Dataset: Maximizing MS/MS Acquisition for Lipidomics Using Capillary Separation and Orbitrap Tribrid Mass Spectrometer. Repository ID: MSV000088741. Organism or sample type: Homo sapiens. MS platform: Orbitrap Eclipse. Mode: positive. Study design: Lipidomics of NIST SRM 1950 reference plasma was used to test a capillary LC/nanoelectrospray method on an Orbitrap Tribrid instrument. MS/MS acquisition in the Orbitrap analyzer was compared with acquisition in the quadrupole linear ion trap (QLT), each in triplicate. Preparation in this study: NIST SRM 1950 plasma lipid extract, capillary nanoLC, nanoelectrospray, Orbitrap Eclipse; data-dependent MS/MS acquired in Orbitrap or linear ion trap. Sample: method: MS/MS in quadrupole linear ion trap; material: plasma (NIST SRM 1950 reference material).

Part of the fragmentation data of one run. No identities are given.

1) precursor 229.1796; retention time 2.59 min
54.9080:12 69.0551:23 83.1080:6 87.9760:12 95.0980:5 100.0561:100 105.0620:5 108.0471:65 109.0630:4 111.0670:4 114.0141:11 115.0601:15 123.0510:7 151.1101:8

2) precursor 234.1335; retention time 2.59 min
44.9030:21 54.9510:10 56.9210:5 70.9620:6 83.0011:19 85.0580:4 88.9931:12 99.0180:7 111.1110:57 129.1170:9 147.0261:8 154.9590:70 173.1010:100 173.8840:6 199.0230:9 206.1520:7 216.0821:5 217.0860:83

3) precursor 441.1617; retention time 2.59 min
99.0480:100 315.1000:5 323.1600:4 352.0710:31

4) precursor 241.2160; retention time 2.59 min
56.8910:52 68.9931:43 70.9790:25 80.9221:20 82.9880:30 84.9571:14 86.0480:13 92.9891:12 97.0430:20 100.0111:14 104.9570:25 108.9850:17 111.0591:17 113.0500:17 113.9511:12 115.0590:11 119.0780:11 121.1150:17 122.9810:13 143.0401:12 156.8911:35 158.9070:23 163.1630:13 197.0980:100 199.0560:14 213.0400:33 215.0441:17 223.1500:36

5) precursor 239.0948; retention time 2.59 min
44.9471:25 56.9920:15 58.9351:11 68.9840:17 71.0870:14 73.0370:44 73.9991:14 80.9300:19 90.0841:13 90.9830:36 92.1190:37 103.0180:18 104.9010:29 108.9510:17 109.9960:10 110.9861:15 122.1290:11 149.9181:12 151.8340:19 154.1071:24 163.8090:10 165.1040:12 180.0960:26 181.9770:10 194.0330:16 195.1940:10 205.0941:18 222.0401:100

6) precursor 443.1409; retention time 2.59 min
71.0541:10 121.1180:4 139.0600:13 185.1470:23 203.1201:100 239.0621:4

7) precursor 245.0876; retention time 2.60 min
54.9491:52 56.9391:11 71.0070:9 83.0670:30 83.9901:29 98.9930:36 107.0820:15 108.9711:11 114.0070:13 114.9460:10 121.0131:15 135.0131:10 144.9391:57 147.0741:9 149.1201:17 159.1340:8 161.0080:59 162.9411:100 171.0230:10 179.1300:12 184.9860:16 189.2241:11 203.0961:11 204.0820:79 217.0290:36 219.1920:8 222.0230:70 227.0350:24

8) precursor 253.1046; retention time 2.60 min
54.9680:16 56.8940:42 68.9710:34 71.0201:14 80.9991:26 83.0141:17 85.0060:22 88.9480:15 95.1040:21 97.0420:22 98.9930:100 107.0740:28 109.0700:24 118.9860:15 121.0450:26 123.0570:42 125.1470:14 133.0561:19 137.1620:23 140.9660:96 151.1200:21 175.0381:22 179.0560:44 184.8480:16 197.1820:74 217.2160:13 225.0580:23 229.0161:25

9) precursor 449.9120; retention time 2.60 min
71.9500:18 72.9730:19 91.0780:28 98.8990:100 134.9480:26 141.9491:17 178.9201:48 207.2261:33 208.9980:44 211.0630:55 223.2460:22 251.1010:33 272.2010:15 284.1830:14 320.9570:63 322.8031:31 331.7580:14 333.7450:15 354.9250:89 363.9790:23 376.7190:15 378.2421:17 386.0751:23 404.9720:14 409.0401:17 415.0740:19 431.9810:19 432.7880:16

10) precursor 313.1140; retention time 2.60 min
55.9230:12 56.9410:36 69.0090:14 71.0481:33 81.0191:42 81.9871:14 90.9300:77 91.9861:50 93.0551:31 95.0760:12 97.0301:17 101.0861:8 111.0080:15 116.9531:10 121.1280:38 139.1280:100 149.0701:59 150.0050:31 150.9500:29 159.0391:8 167.0390:10 185.0921:22 202.9100:35 203.2540:25 225.0870:29 226.1071:44 226.9731:22 296.9390:9

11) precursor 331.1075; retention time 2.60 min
56.9660:6 73.0500:5 91.0780:7 92.0600:4 98.9980:100 100.9030:4 108.0520:37 176.8361:8 203.1110:8 228.9460:19 241.0241:4 270.9791:12 313.0261:9

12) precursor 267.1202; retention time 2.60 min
54.9960:17 57.0000:78 69.0090:43 71.0170:20 81.0840:37 83.0360:25 84.9250:43 95.1070:42 97.0710:31 99.0680:40 105.0260:22 107.0461:25 109.0080:38 121.0780:17 136.9380:16 149.0231:18 155.0260:14 165.0041:17 178.9711:16 193.1741:23 203.1500:18 209.0991:14 211.2020:14 213.0740:21 221.0590:15 239.2000:23 243.9790:20 249.0730:100

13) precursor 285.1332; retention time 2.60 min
56.9310:38 69.0650:17 81.0451:22 84.9841:25 88.0340:47 88.8740:13 95.0160:18 96.9970:10 99.0330:100 111.9861:12 124.9190:15 127.0480:11 140.9420:14 141.9411:61 143.0430:40 144.1070:52 159.8851:69 160.8860:47 167.1510:12 170.1320:12 170.8560:15 197.0861:16 214.9541:10 215.8110:15 257.1111:13 267.1790:15 268.9581:52 271.0310:20

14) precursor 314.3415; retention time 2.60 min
54.9860:76 56.9050:4 79.0240:4 81.0981:37 91.0820:100 92.0520:53 99.1030:12 149.0270:43 149.9731:32 225.1660:81

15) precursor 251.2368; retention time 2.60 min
56.9581:12 58.9510:100 94.9980:10 99.0260:18 117.1260:5 119.9710:6 148.9960:30 152.9940:10 233.0690:16

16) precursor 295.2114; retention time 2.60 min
56.9711:6 73.0461:20 91.0390:21 225.0361:100 227.0210:17

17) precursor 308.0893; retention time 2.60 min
57.0461:23 59.0690:41 73.0051:27 80.8960:20 85.0010:8 91.0070:47 100.9380:100 115.0990:19 117.0040:13 121.0000:41 122.0280:34 123.1671:17 144.9170:8 150.1471:9 157.0530:11 158.8850:8 172.9640:29 173.9980:13 176.9851:12 184.9511:11 197.9860:11 214.1151:15 245.7410:9 249.1990:25 254.0511:13 264.0370:9 280.2381:11 291.1341:21

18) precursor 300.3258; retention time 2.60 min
45.0100:23 56.9821:100 61.9380:23 68.9580:33 70.9920:50 74.0580:24 81.0080:45 83.0780:40 86.0420:43 89.0490:45 95.1000:26 97.1340:35 98.9830:21 106.9501:19 119.1300:20 123.1230:56 125.1010:25 126.9981:21 141.9680:25 142.9661:22 147.1670:21 167.1750:23 182.9750:31 187.2100:26 193.0281:20 265.2520:85 282.1410:45 283.7961:48

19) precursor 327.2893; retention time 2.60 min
56.9840:9 67.0001:5 70.9791:4 84.8780:7 95.0171:9 98.9850:100 113.0750:9 137.1320:4 151.9891:6 153.0031:25 175.0130:15 214.8610:5 228.1530:4 229.0780:9 232.9970:28 250.9541:13 309.2271:5

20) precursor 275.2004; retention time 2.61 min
56.9901:26 69.0241:5 80.9890:11 83.0771:8 88.8780:5 95.1151:13 100.9371:8 104.9190:10 109.0410:23 116.8390:7 119.1410:11 120.8350:6 123.1400:6 135.0631:13 145.1130:10 146.9800:7 149.0860:9 154.9061:6 163.0911:6 165.1631:10 187.0601:6 197.2290:15 201.0660:6 229.2110:7 247.1500:10 256.9050:12 257.2250:8 275.2000:100

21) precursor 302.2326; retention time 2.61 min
54.8910:35 71.0260:21 81.1041:26 84.9291:27 95.0670:40 97.1170:39 100.0560:100 102.1241:34 107.0281:29 120.9930:29 123.0500:22 133.0881:43 135.1090:23 147.0851:27 158.8570:22 173.1190:27 187.0120:38 213.1261:22 214.1480:45 218.9990:20 238.8250:19 243.0171:19 252.1431:18 259.0460:18 265.9080:25 267.3040:48 275.1120:18 285.0230:71

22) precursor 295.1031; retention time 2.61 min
54.9710:21 56.9460:31 58.0161:26 72.9770:16 73.8850:15 81.0030:13 84.1030:10 87.0651:12 89.0130:8 91.0380:31 95.0160:9 99.0340:28 121.9651:10 147.0290:9 182.0980:14 186.2310:9 189.0360:8 222.0530:8 224.9800:9 226.0290:55 226.9960:32 228.0611:100 263.0901:10 267.9920:12 280.1430:9 280.7460:13 282.0301:32 283.8831:37

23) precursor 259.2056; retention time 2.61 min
54.9720:44 57.0101:31 84.9030:21 85.9030:33 97.1160:18 99.0600:68 100.9820:67 105.0631:15 111.0201:34 121.0630:20 123.0410:19 128.9270:29 142.1281:21 147.0680:36 156.9620:28 158.9051:79 160.8770:21 167.0090:85 175.0210:20 185.0780:25 189.1290:15 196.9341:41 199.0570:15 203.2001:16 213.0060:56 214.9420:100 217.0051:39 241.0950:34

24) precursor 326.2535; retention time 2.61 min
57.0040:26 58.9800:90 71.0801:35 88.0160:14 89.0230:22 94.9581:7 97.0860:7 99.0950:9 114.8921:18 116.9650:21 119.0451:7 121.1561:41 147.1201:7 154.1450:9 164.1040:7 164.8960:11 175.1481:8 179.2010:11 183.0171:15 184.9721:13 224.9630:12 231.8290:8 247.1850:7 249.0701:8 255.0661:13 279.9430:11 308.9200:8 326.2520:100

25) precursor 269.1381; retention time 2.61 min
45.9210:5 55.0040:32 55.9870:18 57.0390:23 71.0210:8 82.0980:6 83.9751:4 99.0021:100 100.0330:67 122.8900:5 158.0630:24 184.8870:9 195.2000:5 252.1520:4

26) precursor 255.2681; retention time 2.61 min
54.9330:59 56.9990:100 68.9640:72 71.0250:42 83.0361:54 85.0980:48 93.0551:26 95.0260:45 97.0800:51 99.0370:30 109.1360:45 111.1091:44 114.0971:37 118.9101:30 121.0831:30 123.0140:49 125.0060:38 135.1100:29 139.0430:27 142.0810:70 157.0360:39 171.0510:26 195.2261:27 209.2130:33 213.1050:28 219.1171:31 227.1560:37 237.1450:25

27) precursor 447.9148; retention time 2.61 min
72.9930:23 74.8830:10 84.0330:12 84.9510:9 90.9971:14 98.9670:100 148.9841:34 166.9850:17 208.9321:70 211.0171:31 223.1170:18 234.9910:11 239.0620:12 303.7431:9 318.8651:14 320.8040:26 328.0271:17 331.8630:13 341.8040:15 343.7630:10 351.3760:12 360.9080:38 361.8890:49 362.2501:32 375.9040:10 379.9670:13 430.0490:13 431.0180:13

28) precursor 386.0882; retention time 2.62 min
72.9940:15 73.9460:8 91.0140:20 92.0540:6 98.9750:16 100.0210:10 149.0750:21 150.0510:14 167.0020:30 167.9720:18 221.0910:27 222.1051:50 225.0250:93 226.0461:100 226.9490:24 227.9591:16 239.1660:42 240.0110:52 244.9660:19 283.8040:7 296.1950:34 298.9670:19 299.9720:33 314.1021:8 327.1770:8 357.7930:6 368.3920:5 369.2050:6

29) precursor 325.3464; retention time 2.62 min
54.9861:25 56.9700:100 69.0261:33 71.0621:34 82.9621:35 84.0081:14 85.0021:40 86.9900:11 97.0620:41 99.0170:14 101.0890:12 113.0220:12 125.0480:9 135.0540:8 146.8690:8 153.0161:13 161.0870:24 162.9220:15 165.0460:13 177.0310:23 178.9000:14 188.9370:9 190.9041:9 199.1031:8 205.0370:10 233.0350:15 265.1561:11 307.1581:17

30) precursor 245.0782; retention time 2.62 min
55.9270:16 82.9690:32 84.0750:28 86.0510:11 86.9970:10 97.0761:12 99.0590:39 100.1390:9 105.0751:9 108.9840:9 113.9911:13 115.0640:16 121.0160:10 144.9320:46 160.1040:9 160.8440:25 161.2080:11 162.9990:63 175.1101:13 199.0460:12 202.8570:9 204.0250:47 214.9751:12 216.9811:36 218.8711:13 222.0000:52 227.1160:31 245.0810:100

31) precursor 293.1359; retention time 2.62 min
57.0191:11 58.9871:6 81.0840:5 85.0521:4 95.0900:5 101.0390:100 110.9240:5 123.0610:14 145.0050:6 149.0651:12 201.9821:6 209.0861:4 237.1150:8 275.1310:11

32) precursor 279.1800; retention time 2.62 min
54.9660:14 56.9730:58 59.0220:12 69.0360:16 70.9740:20 73.0060:49 82.9740:11 91.0401:39 97.0431:11 99.0710:13 107.0671:16 109.1040:31 111.1450:10 121.0720:11 123.1011:10 135.0610:16 148.9350:17 149.9410:20 150.9660:20 161.1120:12 164.9490:12 177.1040:12 207.1421:16 220.9651:16 225.1180:13 263.0131:13 265.0270:39 267.0150:100

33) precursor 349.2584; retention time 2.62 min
70.9200:7 90.9400:7 95.1271:8 97.0380:8 99.0260:8 109.0140:7 114.0270:7 118.9370:11 120.8951:6 126.1491:7 135.0061:7 137.1400:6 147.0510:100 148.9580:33 151.0680:6 155.1381:6 179.2161:6 228.8930:48 243.0400:9 246.9990:5 252.9991:6 289.2620:9 293.2390:16 303.1610:6 331.1201:17 332.2160:6 332.7391:5 349.2540:83

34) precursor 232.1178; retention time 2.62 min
54.9370:14 56.9520:67 68.9671:26 71.8770:12 81.0490:11 93.0740:13 95.0991:12 99.1260:13 100.8581:20 105.1041:28 107.1330:30 121.0690:22 123.1351:13 131.0970:33 135.0351:24 144.9160:33 149.0850:15 158.9991:31 161.0110:16 163.0360:18 167.9180:13 173.0771:35 175.0690:12 177.0500:33 187.0990:43 191.1100:31 205.1421:12 215.1550:100

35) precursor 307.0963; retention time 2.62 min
56.9610:16 58.9160:100 95.0650:5 109.0651:5 117.0090:6 123.0270:19 273.1270:4

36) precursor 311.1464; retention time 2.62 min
56.9461:9 72.9230:21 91.0751:19 221.0530:79 225.0530:38 226.9920:7 239.0390:100

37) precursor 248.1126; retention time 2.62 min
56.9540:70 71.0660:40 73.9350:63 83.0050:70 100.9301:61 107.9911:43 114.9710:53 117.1361:43 120.8770:52 123.0310:48 129.1010:97 130.0221:46 135.0200:44 143.0141:48 149.0720:69 149.9621:46 152.9440:81 160.8030:42 165.9211:49 171.0610:67 181.0070:44 188.2070:52 205.9361:55 213.1560:42 222.0501:49 224.9811:100 230.0640:66 235.0690:40

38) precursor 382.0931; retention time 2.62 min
57.0161:18 59.0150:16 64.9800:12 97.0561:9 98.9461:18 100.0110:7 101.0190:26 115.0310:22 125.0981:7 141.8220:17 163.9420:12 196.8870:13 212.8951:17 240.9621:100 247.0250:8 256.0740:9 258.7580:12 259.2390:16 265.3220:8 267.1380:9 271.2160:8 278.1240:8 301.1541:11 301.8070:13 346.0870:9 353.8990:7 359.0710:12 364.1150:8

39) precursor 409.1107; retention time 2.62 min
56.9370:17 64.9450:5 91.0381:7 159.0390:7 160.9220:6 167.7990:9 175.1561:7 210.9270:6 213.2590:7 228.8951:100 234.1710:6 248.2690:8 270.9190:27 271.2820:30 280.1970:6 283.1780:6 291.1650:8 306.9540:11 322.9131:6 327.2941:8 337.0440:9 340.6680:6 348.9241:10 353.1500:8 363.0750:5 365.1250:6 373.3410:7 391.2880:13

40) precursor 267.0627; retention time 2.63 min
57.0610:98 67.0741:16 69.0070:36 83.0080:38 84.9650:24 93.0400:15 94.9950:51 98.9920:61 105.1000:17 107.0270:17 108.9220:30 121.1640:31 123.0620:58 135.1001:18 137.0090:39 138.9441:14 149.0570:24 151.1710:13 153.1000:12 158.8890:12 161.0790:19 165.2050:15 179.0080:18 189.2030:14 203.0680:12 207.0850:30 221.2081:14 249.0420:100

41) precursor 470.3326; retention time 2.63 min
58.9940:98 64.8970:28 82.9950:29 87.1041:94 116.9820:32 124.1111:37 129.1370:31 142.0500:100 188.8721:44 191.2341:32 209.1281:64 218.9740:29 242.8760:28 269.2120:27 276.8670:28 284.0910:43 324.3621:44 329.0020:34 332.8640:41 341.3190:32 377.7960:41 395.2620:30 399.0280:38 411.2020:28 417.0480:48 452.0910:33 452.4790:30 453.1111:76

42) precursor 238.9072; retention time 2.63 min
56.9870:14 59.0090:10 69.0110:5 72.9510:24 81.0570:10 88.9901:20 91.0060:60 94.9710:12 97.0571:8 105.0340:27 109.1110:9 111.0680:9 119.0320:8 121.0270:7 123.0760:11 133.0230:9 137.1370:6 149.0380:6 151.1231:10 160.9150:5 163.0770:10 165.0781:6 175.0530:7 179.0901:7 182.9140:7 211.0490:6 221.0741:100 221.8301:5

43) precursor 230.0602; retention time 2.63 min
54.9481:12 61.9430:7 68.9610:8 71.9890:6 86.0600:6 89.0191:7 95.1040:10 97.0060:10 100.0660:50 101.0670:46 108.0140:27 109.0770:39 109.9800:6 110.9960:7 113.9931:8 116.1360:8 122.0360:6 137.1170:6 148.1050:12 148.8931:14 156.9680:9 166.8850:7 177.0250:14 184.0841:10 195.1201:19 201.9790:20 211.9841:7 230.0620:100

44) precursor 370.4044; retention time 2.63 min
57.0081:12 71.0091:9 72.9771:8 74.0520:6 91.0531:5 148.9171:62 149.9281:47 166.9890:68 168.0430:57 224.9290:5 225.9040:8 226.2140:4 226.9861:6 280.0811:5 280.9401:10 282.0280:22 283.8490:5 299.1161:35 300.0930:100 327.3200:4 328.1440:21

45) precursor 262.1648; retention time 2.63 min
56.9770:8 73.9700:8 81.0570:7 88.1071:10 95.0991:12 99.0140:53 100.0820:8 109.0461:10 112.0350:7 113.0260:10 116.0450:9 123.1551:8 129.9471:9 154.0280:11 156.0781:14 159.8300:16 160.8050:7 162.9821:11 174.8971:9 178.1931:14 199.0770:8 199.8830:10 202.1820:9 203.1930:8 216.1541:26 234.1811:8 244.1900:17 262.1630:100

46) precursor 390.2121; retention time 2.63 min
72.9111:16 91.0971:22 99.0510:18 108.0730:23 129.1490:34 130.0280:22 141.9730:23 146.9100:17 166.9970:19 185.1060:14 193.7920:22 200.9001:16 224.1610:13 225.2771:15 227.1490:13 229.2180:21 242.8550:14 245.0300:17 249.2091:19 284.8560:15 292.1230:16 303.7650:14 308.8240:13 326.2290:12 355.0730:100 356.9310:15 372.0851:25 373.0120:39

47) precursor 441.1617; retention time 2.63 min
56.8940:6 58.9880:14 88.0410:16 99.0150:100 99.9430:28 116.9250:12 127.1611:11 155.1240:9 195.0571:7 203.2350:7 210.0610:5 216.0920:6 234.2011:12 234.9130:11 241.9171:20 261.8270:9 321.9581:5 327.8610:9 334.9230:6 344.1651:9 351.9420:11 352.2920:9 353.0550:41 378.2450:7 389.2800:19 389.7930:6 398.0680:5 413.8871:13

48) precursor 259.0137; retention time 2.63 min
55.0091:36 57.0090:38 69.0420:24 71.0540:43 82.9960:39 99.0150:37 101.0220:66 109.1070:24 111.0041:78 119.1380:24 123.0370:25 128.9850:88 135.1680:22 139.0150:23 140.9500:24 142.0900:25 147.0701:28 156.9700:36 159.0110:100 166.9660:34 174.9960:41 185.1670:22 197.0581:37 203.0261:40 214.8640:72 215.1740:73 231.0321:26 241.0570:73

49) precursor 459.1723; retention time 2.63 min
73.0111:29 90.9880:25 96.9571:8 135.0341:10 148.9760:97 149.9560:29 167.0001:49 167.9561:24 208.9171:8 210.2091:12 221.1611:68 222.0820:55 225.0260:100 225.9480:89 226.9950:28 227.7761:16 228.9681:8 238.9340:73 240.0860:81 284.0001:10 295.1271:13 296.2370:23 299.0050:76 299.9911:72 369.2250:15 369.9611:24 371.2301:9 414.8160:11

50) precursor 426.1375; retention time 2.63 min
99.0201:8 110.0391:6 110.9721:6 113.9811:8 119.9901:10 127.9041:5 136.0800:5 209.0780:7 210.1690:32 227.0280:12 228.9730:100 247.0520:7 265.9840:6 268.1250:12 270.7560:29 271.0780:40 279.9990:7 285.1780:6 289.0100:12 307.1110:7 312.3630:5 326.3360:8 340.7250:5 349.0211:16 354.1180:5 354.7790:12 403.1561:8 408.1431:6

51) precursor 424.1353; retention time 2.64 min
99.0620:100 156.9370:4 162.1460:5 283.0870:6 300.9640:5 352.1030:10 380.0230:5
